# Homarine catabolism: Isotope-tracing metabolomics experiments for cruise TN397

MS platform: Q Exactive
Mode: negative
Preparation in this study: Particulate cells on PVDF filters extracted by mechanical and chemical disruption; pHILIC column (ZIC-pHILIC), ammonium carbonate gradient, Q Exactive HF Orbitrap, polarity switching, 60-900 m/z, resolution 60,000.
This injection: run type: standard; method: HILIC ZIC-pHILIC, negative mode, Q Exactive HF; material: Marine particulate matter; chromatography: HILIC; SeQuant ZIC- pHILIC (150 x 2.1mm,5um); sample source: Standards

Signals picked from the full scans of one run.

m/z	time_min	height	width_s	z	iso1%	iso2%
79.9562	4.06	1.3e6	14	-	-	-
61.0165	4.12	7.9e5	5	-	-	-
111.0190	4.13	3.6e6	15	1	5	-
61.0175	4.15	5.0e5	5	-	-	-
121.0509	4.18	6.6e5	6	-	-	-
82.0399	4.21	1.6e6	11	-	-	-
110.0349	4.21	6.2e5	43	-	-	-
111.0553	4.21	5.8e5	67	-	-	-
61.9960	4.42	7.0e5	474	-	-	-
61.0174	4.42	5.0e5	3	-	-	-
126.9040	4.44	3.7e7	9	-	-	-
62.9961	4.44	5.7e6	1412	-	-	-
188.9050	4.44	6.8e5	9	-	-	-
380.7146	4.44	5.8e5	9	-	-	-
61.0011	4.45	5.3e5	14	-	-	-
61.9952	4.47	7.3e6	1400	-	-	-
61.0166	4.47	9.4e5	5	-	-	-
80.9640	4.50	9.1e5	35	-	-	-
82.0399	4.51	1.2e6	8	-	-	-
61.9871	4.56	1.1e7	9	-	-	-
107.0433	4.65	8.0e5	7	-	-	-
166.0173	4.70	1.0e7	23	1	5	4
107.0433	4.73	8.4e5	5	-	-	-
61.0172	4.73	6.6e5	5	-	-	-
61.9871	4.79	3.7e6	5	-	-	-
76.9869	4.80	5.3e5	4	-	-	-
107.0433	4.82	8.8e5	14	-	-	-
61.0166	4.86	9.9e5	15	-	-	-
76.9869	4.92	4.8e5	4	-	-	-
61.9871	4.95	3.8e6	10	-	-	-
80.9641	4.95	8.3e5	13	-	-	-
283.2646	4.97	5.0e5	403	-	-	-
61.9871	5.03	3.6e6	5	-	-	-
82.0399	5.08	1.8e6	7	-	-	-
68.0130	5.08	9.4e5	58	-	-	-
76.9869	5.08	4.7e5	5	-	-	-
134.0463	5.12	6.1e6	29	1	6	-
91.0291	5.12	2.5e6	147	-	-	-
131.0354	5.12	6.7e5	29	-	-	-
110.0349	5.12	6.5e5	60	-	-	-
